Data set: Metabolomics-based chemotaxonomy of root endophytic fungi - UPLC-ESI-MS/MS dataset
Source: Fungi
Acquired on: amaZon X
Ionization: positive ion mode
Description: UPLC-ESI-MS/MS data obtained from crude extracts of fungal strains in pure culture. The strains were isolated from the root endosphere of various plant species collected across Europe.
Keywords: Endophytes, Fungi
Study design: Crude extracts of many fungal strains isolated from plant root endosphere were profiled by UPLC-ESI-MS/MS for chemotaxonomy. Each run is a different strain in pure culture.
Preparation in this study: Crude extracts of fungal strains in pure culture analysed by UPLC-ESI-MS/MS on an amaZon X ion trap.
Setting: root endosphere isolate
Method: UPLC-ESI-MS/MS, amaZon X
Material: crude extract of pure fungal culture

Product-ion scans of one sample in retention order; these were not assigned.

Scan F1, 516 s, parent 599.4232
-----
449.028|0.369
540.855|0.324
555.222|0.891
562.314|0.374
564.218|0.308
567.678|0.253
573.585|0.226
580.212|0.704
581.320|0.406
582.273|1.000
-----

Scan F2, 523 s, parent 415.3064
-----
119.108|1.000
120.086|0.156
133.075|0.178
246.948|0.064
277.055|0.109
279.065|0.110
295.053|0.407
396.334|0.065
397.175|0.205
398.132|0.082
-----

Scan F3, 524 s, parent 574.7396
-----
264.245|0.071
300.071|0.073
310.267|0.157
318.137|0.050
328.214|0.060
538.383|0.237
539.345|0.064
556.387|1.000
557.355|0.343
558.363|0.066
-----

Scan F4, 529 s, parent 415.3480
-----
119.095|1.000
133.034|0.087
277.139|0.082
279.046|0.079
295.042|0.368
353.247|0.076
368.210|0.104
396.267|0.312
397.219|0.255
398.219|0.150
-----

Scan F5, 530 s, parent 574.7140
-----
310.303|0.123
328.253|0.088
511.404|0.078
538.353|0.311
539.395|0.153
555.346|0.469
556.351|1.000
556.559|0.075
557.366|0.311
558.327|0.080
-----

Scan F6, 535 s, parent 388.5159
-----
264.293|0.030
282.242|0.038
310.279|0.172
311.255|0.051
328.276|1.000
329.264|0.210
330.296|0.022
342.358|0.026
369.317|0.027
370.209|0.104
-----

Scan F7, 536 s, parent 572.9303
-----
280.261|0.560
300.122|0.282
326.255|0.474
327.297|0.092
344.253|0.103
510.352|0.242
511.461|0.085
554.328|1.000
555.383|0.457
556.382|0.169
-----

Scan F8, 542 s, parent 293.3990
-----
109.090|0.371
137.053|0.953
147.101|0.069
161.191|0.069
163.101|0.084
165.099|0.440
215.130|0.118
239.133|0.160
257.167|0.177
275.136|1.000
-----

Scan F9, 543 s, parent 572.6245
-----
280.277|0.256
300.139|0.168
326.232|0.234
459.323|0.181
510.385|0.213
538.323|0.129
553.362|0.211
554.320|1.000
555.359|0.376
556.330|0.303
-----

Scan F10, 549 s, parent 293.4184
-----
109.082|0.256
137.052|0.802
159.098|0.073
163.141|0.117
165.096|0.426
173.008|0.087
215.108|0.101
257.136|0.239
275.157|1.000
276.157|0.184
-----

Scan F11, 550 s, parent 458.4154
-----
184.077|0.051
328.276|0.348
329.286|0.104
344.284|0.065
345.265|0.026
346.271|1.000
347.285|0.208
422.440|0.028
440.329|0.632
441.326|0.169
-----

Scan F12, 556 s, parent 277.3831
-----
147.113|0.338
163.123|0.263
171.066|0.281
189.112|0.357
207.124|0.514
217.159|0.572
221.139|0.330
231.152|0.274
241.148|0.927
259.159|1.000
-----

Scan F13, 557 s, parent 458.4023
-----
184.111|0.053
328.255|0.292
329.261|0.116
344.278|0.055
345.275|0.085
346.262|1.000
347.275|0.207
422.340|0.032
440.330|0.412
441.289|0.115
-----

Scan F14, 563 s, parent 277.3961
-----
121.128|0.229
135.151|0.237
137.074|0.262
147.100|0.360
161.108|0.287
171.115|0.226
207.064|0.515
217.186|0.437
241.162|1.000
259.111|0.894
-----

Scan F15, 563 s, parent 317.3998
-----
102.137|0.070
120.095|0.121
147.027|0.911
261.061|1.000
262.060|0.099
272.216|0.076
279.158|0.069
297.235|0.133
298.102|0.048
300.317|0.072
-----

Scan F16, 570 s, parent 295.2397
-----
109.066|0.098
137.074|0.152
147.098|0.067
165.095|0.100
167.132|0.187
231.201|0.067
241.207|0.103
259.177|0.100
275.180|0.312
277.193|1.000
-----

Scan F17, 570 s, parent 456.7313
-----
184.129|0.038
298.265|0.092
328.267|0.068
344.262|1.000
345.269|0.321
346.258|0.139
437.243|0.080
438.316|0.414
439.299|0.124
440.205|0.035
-----

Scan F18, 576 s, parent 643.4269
-----
435.180|0.306
485.141|0.286
555.212|0.271
599.225|0.903
606.417|0.224
624.264|0.609
625.012|0.231
625.330|1.000
626.331|0.378
627.353|0.384
-----

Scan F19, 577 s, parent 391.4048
-----
281.214|0.268
289.054|0.238
317.122|0.291
321.158|0.273
329.141|0.238
346.279|0.276
363.193|1.000
371.315|0.326
372.296|0.633
373.120|0.816
-----

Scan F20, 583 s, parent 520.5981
-----
184.017|0.966
185.062|0.060
392.303|0.025
502.294|1.000
503.283|0.207
504.339|0.054
-----

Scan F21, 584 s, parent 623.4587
-----
333.121|0.490
369.135|0.322
423.112|0.334
477.167|0.266
495.225|0.320
551.137|0.452
569.180|0.328
604.292|0.702
605.301|1.000
606.370|0.502
-----

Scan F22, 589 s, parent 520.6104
-----
184.048|0.326
502.278|1.000
502.553|0.036
503.256|0.286
504.341|0.056
-----

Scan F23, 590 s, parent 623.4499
-----
351.134|0.166
423.151|0.376
477.192|0.171
495.220|0.282
551.153|0.298
569.198|0.249
604.289|0.421
605.285|0.434
606.201|0.236
621.344|1.000
-----

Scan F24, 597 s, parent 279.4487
-----
123.092|0.167
149.083|0.179
153.079|0.161
163.097|0.172
167.097|0.250
195.125|0.176
219.211|0.223
243.187|1.000
244.109|0.167
261.189|0.858
-----

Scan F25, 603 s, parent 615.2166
-----
315.203|0.062
316.223|0.059
317.198|0.103
319.179|1.000
320.221|0.205
484.231|0.027
595.335|0.058
596.369|0.109
597.310|0.032
598.362|0.056
-----

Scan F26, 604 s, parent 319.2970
-----
216.273|0.265
243.243|0.264
271.203|0.264
276.153|0.360
291.161|0.274
299.205|1.000
300.195|0.434
301.055|0.597
301.273|0.623
302.200|0.244
-----

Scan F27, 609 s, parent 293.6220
-----
109.033|0.263
137.043|0.720
163.052|0.111
165.135|0.525
173.046|0.091
229.202|0.120
239.141|0.164
257.151|0.136
275.175|1.000
276.130|0.146
-----

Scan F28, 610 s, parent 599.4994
-----
326.245|0.074
467.158|0.060
555.257|0.049
564.383|0.078
565.342|0.072
580.285|0.211
580.497|0.115
581.361|0.199
582.398|1.000
583.450|0.282
-----

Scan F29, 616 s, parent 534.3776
-----
198.053|0.151
337.227|0.045
514.417|0.022
516.297|1.000
517.271|0.286
518.404|0.024
-----

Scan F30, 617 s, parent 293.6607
-----
109.128|0.230
137.069|0.984
165.109|0.536
173.057|0.090
191.136|0.118
239.147|0.238
257.151|0.261
275.164|1.000
276.174|0.099
277.178|0.562
-----

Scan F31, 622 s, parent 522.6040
-----
184.057|1.000
184.929|0.037
397.303|0.023
504.336|0.646
505.322|0.188
506.312|0.029
-----

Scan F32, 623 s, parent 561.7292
-----
417.337|0.215
419.358|0.179
431.389|0.599
432.378|0.254
433.394|0.271
445.469|0.237
449.325|0.207
525.416|0.979
526.453|0.253
543.456|1.000
-----

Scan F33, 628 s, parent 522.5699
-----
184.056|0.522
185.028|0.023
504.308|1.000
505.320|0.270
506.269|0.042
-----

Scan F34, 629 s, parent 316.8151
-----
116.147|0.386
151.116|0.278
197.084|0.268
218.084|0.465
219.084|0.360
260.209|0.446
270.181|0.357
281.273|0.266
297.053|0.344
298.167|1.000
-----

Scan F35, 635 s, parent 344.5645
-----
102.100|0.566
120.099|1.000
121.072|0.064
240.232|0.046
280.175|0.079
282.295|0.048
300.311|0.843
301.370|0.155
326.284|0.071
327.159|0.093
-----

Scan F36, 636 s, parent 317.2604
-----
189.178|0.149
247.272|0.253
252.161|0.166
255.192|0.272
288.866|0.177
297.206|1.000
298.093|0.674
298.303|0.436
299.051|0.266
300.123|0.184
-----

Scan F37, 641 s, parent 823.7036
-----
423.186|0.437
477.203|0.196
569.208|0.422
623.202|1.000
624.226|0.265
677.235|0.283
695.322|0.272
751.299|0.556
752.324|0.220
769.296|0.721
-----

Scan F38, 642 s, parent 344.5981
-----
102.117|0.583
120.111|0.989
121.140|0.126
240.172|0.337
282.242|0.147
298.236|0.366
300.357|1.000
326.282|0.366
327.215|0.266
335.241|0.095
-----

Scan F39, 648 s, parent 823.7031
-----
423.180|0.280
477.197|0.207
569.163|0.364
623.242|1.000
624.320|0.253
677.276|0.449
751.279|0.348
769.322|0.572
803.472|0.221
821.434|0.456
-----

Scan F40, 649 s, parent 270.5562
-----
170.992|0.227
173.178|0.243
189.116|0.160
197.209|0.163
209.233|0.082
226.215|1.000
227.126|0.365
233.147|0.190
239.147|0.193
250.301|0.125
-----

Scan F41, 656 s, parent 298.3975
-----
147.022|0.082
179.928|0.123
194.084|0.106
238.209|0.078
241.959|0.087
243.147|0.151
249.084|0.082
278.021|0.153
279.211|1.000
280.239|0.164
-----

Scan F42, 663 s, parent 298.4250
-----
135.049|0.046
151.120|0.059
233.189|0.641
234.158|0.080
243.138|0.310
261.171|0.250
262.177|0.064
278.321|0.058
279.170|1.000
280.160|0.189
-----

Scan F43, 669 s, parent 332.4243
-----
188.991|0.034
240.244|1.000
241.178|0.110
312.198|0.031
313.181|0.109
314.178|0.048
-----

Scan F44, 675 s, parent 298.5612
-----
135.146|0.130
137.068|0.406
163.085|0.553
177.053|0.274
233.182|1.000
234.093|0.513
242.271|0.400
244.084|0.264
261.194|0.316
280.835|0.207
-----

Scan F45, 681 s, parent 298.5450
-----
186.990|0.103
239.178|0.143
241.208|0.036
243.022|0.158
261.022|0.242
268.319|0.325
270.259|1.000
279.124|0.310
280.252|0.043
281.303|0.088
-----

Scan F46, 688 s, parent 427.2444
-----
255.159|0.331
283.153|0.281
301.143|0.552
303.135|0.279
309.273|0.349
391.291|0.279
407.256|1.000
408.230|0.765
409.290|0.798
410.291|0.335
-----

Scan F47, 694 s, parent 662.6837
-----
218.069|0.135
336.130|1.000
337.126|0.172
354.153|0.095
449.203|0.282
450.208|0.049
481.185|0.054
549.249|0.901
550.244|0.178
551.261|0.071
-----

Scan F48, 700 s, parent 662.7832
-----
218.099|0.148
336.104|0.812
337.120|0.177
449.204|0.249
450.145|0.066
467.258|0.074
535.203|0.057
549.241|1.000
550.173|0.194
644.452|0.071
-----

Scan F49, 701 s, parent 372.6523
-----
116.140|0.102
120.076|0.578
185.084|0.068
236.242|0.071
241.098|0.071
310.307|0.070
326.364|0.133
328.371|1.000
329.298|0.359
336.287|0.071
-----

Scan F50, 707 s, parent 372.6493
-----
120.135|0.886
233.135|0.158
247.019|0.174
301.140|0.198
328.388|1.000
329.321|0.295
353.144|0.247
354.205|0.255
354.999|0.521
356.042|0.451
-----

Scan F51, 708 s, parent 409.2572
-----
265.106|0.053
267.123|0.269
268.111|0.122
269.180|0.053
321.220|0.066
335.094|0.050
363.269|0.050
373.268|0.057
391.277|0.313
392.269|1.000
-----

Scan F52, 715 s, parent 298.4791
-----
121.053|0.298
135.147|0.452
173.209|0.454
199.116|0.367
213.175|0.879
228.959|0.356
254.960|0.317
257.037|0.483
279.176|1.000
281.335|0.304
-----

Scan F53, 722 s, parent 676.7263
-----
336.133|0.699
337.118|0.119
350.168|0.366
354.117|0.098
449.223|0.150
463.249|0.183
549.253|0.334
550.268|0.091
563.250|1.000
564.232|0.215
-----

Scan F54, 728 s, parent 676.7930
-----
218.082|0.138
336.118|0.773
337.127|0.172
350.135|0.423
354.153|0.135
463.232|0.374
549.247|0.380
550.273|0.104
563.286|1.000
564.200|0.203
-----

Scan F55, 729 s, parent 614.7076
-----
550.521|0.094
560.498|1.000
561.497|0.514
568.504|0.091
578.491|0.584
579.403|0.188
580.429|0.180
595.436|0.170
596.438|0.631
597.498|0.174
-----

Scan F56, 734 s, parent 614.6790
-----
560.495|1.000
561.481|0.514
562.516|0.122
568.516|0.109
578.499|0.446
579.450|0.239
580.606|0.116
595.506|0.188
596.479|0.638
597.455|0.194
-----

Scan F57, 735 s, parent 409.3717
-----
211.125|0.646
212.142|0.086
225.144|0.087
251.192|0.117
267.175|0.085
269.138|1.000
270.117|0.120
321.222|0.085
391.284|0.217
392.231|0.083
-----

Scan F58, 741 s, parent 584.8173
-----
264.294|0.116
310.287|0.422
311.261|0.097
328.286|0.125
548.505|0.802
549.486|0.324
550.477|0.084
566.515|1.000
567.484|0.350
568.469|0.070
-----

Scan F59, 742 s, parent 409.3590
-----
211.108|0.483
265.179|0.168
267.160|0.179
269.154|1.000
285.171|0.263
295.187|0.189
339.169|0.156
351.239|0.192
381.254|0.150
391.296|0.554
-----

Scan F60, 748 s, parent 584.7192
-----
264.305|0.082
310.250|0.463
311.259|0.126
328.232|0.075
548.507|0.662
549.526|0.365
550.441|0.086
565.455|0.143
566.463|1.000
567.469|0.323
-----

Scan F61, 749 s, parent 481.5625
-----
355.178|1.000
356.203|0.282
357.165|0.031
445.311|0.022
453.373|0.142
464.253|0.111
-----

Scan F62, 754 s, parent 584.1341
-----
280.264|0.085
310.249|0.318
326.242|0.212
328.260|0.063
548.486|0.303
549.473|0.150
564.453|1.000
565.468|0.355
566.462|0.452
567.437|0.143
-----

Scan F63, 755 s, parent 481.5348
-----
308.311|0.072
355.207|1.000
356.180|0.248
357.233|0.195
435.342|0.181
453.300|0.108
462.275|0.207
463.313|0.174
464.196|0.077
465.281|0.200
-----

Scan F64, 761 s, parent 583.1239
-----
264.245|0.128
280.229|0.105
310.244|0.442
326.266|0.176
328.226|0.089
548.526|0.471
549.528|0.078
564.468|1.000
565.483|0.423
566.524|0.438
-----

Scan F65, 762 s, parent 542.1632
-----
161.058|0.838
178.069|0.471
178.999|0.528
245.164|0.413
248.049|0.812
261.137|1.000
262.188|0.531
263.268|0.454
363.259|0.325
524.275|0.507
-----

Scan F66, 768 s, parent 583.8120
-----
280.259|0.130
310.266|0.445
326.267|0.165
328.265|0.116
548.473|0.723
549.477|0.244
564.487|1.000
565.443|0.390
566.434|0.993
567.508|0.258
-----

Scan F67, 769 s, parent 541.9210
-----
161.090|0.566
248.065|0.538
261.287|1.000
263.227|0.767
280.067|0.742
281.044|0.604
505.383|0.674
522.275|0.935
523.339|0.730
524.279|0.651
-----

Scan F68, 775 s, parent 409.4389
-----
223.070|0.234
265.131|0.187
267.128|0.480
283.106|0.181
284.101|0.568
285.077|0.343
307.190|0.244
365.272|0.297
391.259|1.000
392.246|0.201
-----

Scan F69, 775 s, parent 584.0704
-----
310.279|0.690
311.241|0.174
326.228|0.161
328.280|0.185
548.461|0.675
549.475|0.357
564.463|0.906
565.432|0.406
566.451|1.000
567.493|0.259
-----

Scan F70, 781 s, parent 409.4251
-----
223.035|0.066
267.127|0.165
269.112|0.057
283.144|0.064
284.158|0.161
285.145|0.197
365.206|0.082
390.233|0.064
391.253|1.000
392.257|0.116
-----

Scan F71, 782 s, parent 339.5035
-----
209.153|0.066
213.194|0.062
223.190|0.059
227.176|0.089
255.215|0.089
283.233|0.062
303.294|0.356
304.281|0.104
321.283|1.000
322.292|0.152
-----

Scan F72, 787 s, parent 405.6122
-----
223.022|0.395
225.115|0.375
237.104|0.494
261.087|0.235
263.098|1.000
277.110|0.729
279.090|0.555
280.069|0.335
281.062|0.655
347.177|0.279
-----

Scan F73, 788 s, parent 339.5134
-----
167.210|0.077
213.149|0.071
219.225|0.087
227.156|0.086
255.200|0.067
303.282|0.134
304.277|0.061
321.277|1.000
322.058|0.073
322.287|0.069
-----

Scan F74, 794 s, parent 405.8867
-----
195.064|0.323
255.108|0.579
263.144|0.399
268.112|0.834
277.136|0.272
279.147|0.358
280.158|0.271
281.095|0.364
283.107|1.000
365.213|0.998
-----

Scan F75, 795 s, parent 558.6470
-----
214.022|0.295
271.028|0.491
302.085|1.000
439.220|0.255
448.290|0.200
514.590|0.195
540.277|0.212
541.351|0.434
542.243|0.330
548.682|0.342
-----

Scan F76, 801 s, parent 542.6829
-----
161.061|0.687
178.061|0.576
208.049|0.159
230.056|0.177
245.182|0.333
248.010|1.000
263.195|0.731
264.227|0.181
265.206|0.180
510.316|0.228
-----

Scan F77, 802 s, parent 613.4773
-----
299.159|0.865
335.213|0.474
337.222|0.567
338.263|0.266
560.466|0.219
576.517|0.867
577.491|0.259
578.480|0.224
594.482|1.000
595.482|0.473
-----

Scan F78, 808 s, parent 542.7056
-----
161.014|0.603
178.057|0.223
202.042|0.110
208.037|0.149
245.164|0.238
248.043|1.000
263.119|0.525
479.338|0.119
524.523|0.142
525.329|0.200
-----

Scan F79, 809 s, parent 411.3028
-----
267.170|0.571
269.123|0.399
285.183|0.744
287.145|0.730
315.176|0.449
341.211|0.351
375.305|0.389
391.216|0.449
393.272|1.000
394.248|0.362
-----

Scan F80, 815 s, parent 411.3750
-----
172.055|0.212
173.089|0.214
267.205|0.226
269.140|0.481
285.133|0.364
353.253|1.000
354.212|0.151
391.282|0.266
392.260|0.192
393.251|0.339
-----

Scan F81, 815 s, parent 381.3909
-----
168.036|0.419
196.022|0.457
208.959|0.669
221.147|0.500
237.242|0.376
239.241|0.460
240.022|0.555
338.396|1.000
342.272|0.367
363.054|0.714
-----

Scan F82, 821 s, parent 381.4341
-----
188.959|0.553
281.994|0.587
294.199|0.468
321.175|0.687
325.155|0.582
339.086|1.000
340.099|0.706
350.351|0.860
360.379|0.459
363.326|0.673
-----

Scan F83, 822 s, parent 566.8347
-----
313.234|0.064
327.149|0.173
341.327|0.368
357.179|0.084
387.231|0.582
387.775|0.253
388.246|0.222
388.775|0.060
548.518|0.097
551.365|1.000
-----

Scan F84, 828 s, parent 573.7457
-----
280.167|0.411
293.142|0.358
320.287|0.233
326.231|0.277
535.451|0.253
554.415|0.255
555.351|0.629
556.229|1.000
556.471|0.231
557.364|0.444
-----

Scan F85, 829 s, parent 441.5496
-----
133.125|0.550
145.067|0.709
159.015|0.857
161.101|0.501
187.174|0.756
189.143|0.473
215.141|0.873
235.175|0.904
287.226|1.000
423.272|0.720
-----

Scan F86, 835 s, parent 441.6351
-----
198.020|0.244
200.066|0.191
215.936|0.222
229.018|0.187
235.107|0.250
345.260|0.340
395.088|0.180
406.274|0.232
423.323|1.000
424.259|0.256
-----

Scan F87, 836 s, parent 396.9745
-----
251.157|0.174
269.158|0.295
293.165|0.252
294.202|0.090
307.223|0.173
311.203|1.000
312.211|0.189
325.269|0.119
377.299|0.734
378.306|0.226
-----

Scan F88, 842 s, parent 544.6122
-----
161.072|0.733
178.067|0.250
220.072|0.117
230.159|0.135
231.067|0.098
247.205|0.158
248.008|1.000
265.229|0.413
266.256|0.113
280.059|0.090
-----

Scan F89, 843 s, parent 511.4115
-----
255.088|0.596
256.121|0.465
366.308|0.604
467.250|0.432
477.378|0.759
491.368|0.804
492.343|1.000
493.198|0.580
494.394|0.483
495.364|0.410
-----

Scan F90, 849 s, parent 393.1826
-----
113.108|0.141
149.000|1.000
149.969|0.082
167.013|0.163
260.046|0.094
260.947|0.080
278.347|0.052
279.051|0.450
279.790|0.055
281.103|0.251
-----

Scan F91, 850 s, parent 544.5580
-----
161.013|0.389
178.060|0.285
247.201|0.192
248.027|0.544
331.126|0.170
524.471|0.158
525.426|0.911
526.354|0.479
527.363|1.000
528.407|0.716
-----

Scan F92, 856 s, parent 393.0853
-----
113.078|0.160
148.992|1.000
150.045|0.125
167.035|0.154
267.178|0.213
268.106|0.850
269.101|0.139
278.903|0.352
279.112|0.216
281.125|0.150
-----

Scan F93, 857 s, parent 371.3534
-----
111.017|0.394
129.057|0.986
147.061|1.000
241.031|0.328
258.803|0.586
259.132|0.815
284.709|0.661
324.352|0.526
355.033|0.292
369.243|0.452
-----

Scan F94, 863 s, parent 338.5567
-----
107.088|0.106
109.074|0.091
121.116|0.103
149.119|0.100
240.209|0.097
268.243|0.099
303.249|0.900
304.270|0.292
321.277|1.000
322.241|0.133
-----

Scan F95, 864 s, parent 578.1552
-----
264.239|0.107
280.255|0.195
310.229|0.154
322.269|0.157
326.235|0.190
558.377|0.076
559.459|0.048
560.480|1.000
561.486|0.375
576.331|0.047
-----

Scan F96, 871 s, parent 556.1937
-----
282.265|1.000
283.275|0.226
298.261|0.632
299.323|0.161
300.238|0.703
520.487|0.353
521.514|0.117
536.505|0.174
538.453|0.524
539.524|0.150
-----

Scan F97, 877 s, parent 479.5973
-----
173.160|0.107
197.077|1.000
198.086|0.061
216.027|0.066
269.272|0.070
332.334|0.062
382.179|0.097
436.391|0.097
460.388|0.084
462.323|0.222
-----

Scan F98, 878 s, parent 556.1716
-----
282.284|1.000
283.268|0.202
298.257|0.711
299.231|0.197
300.249|0.724
520.504|0.438
536.477|0.152
537.579|0.092
538.526|0.606
539.535|0.217
-----

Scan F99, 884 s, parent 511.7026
-----
197.090|0.121
213.025|0.062
255.127|1.000
256.154|0.201
283.207|0.080
327.218|0.053
370.155|0.041
467.135|0.075
492.329|0.154
493.337|0.052
-----

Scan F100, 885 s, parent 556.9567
-----
282.269|0.597
283.267|0.118
298.270|0.064
300.211|0.387
301.190|0.069
520.537|0.159
521.508|0.045
538.471|0.293
539.441|0.132
555.234|1.000
-----
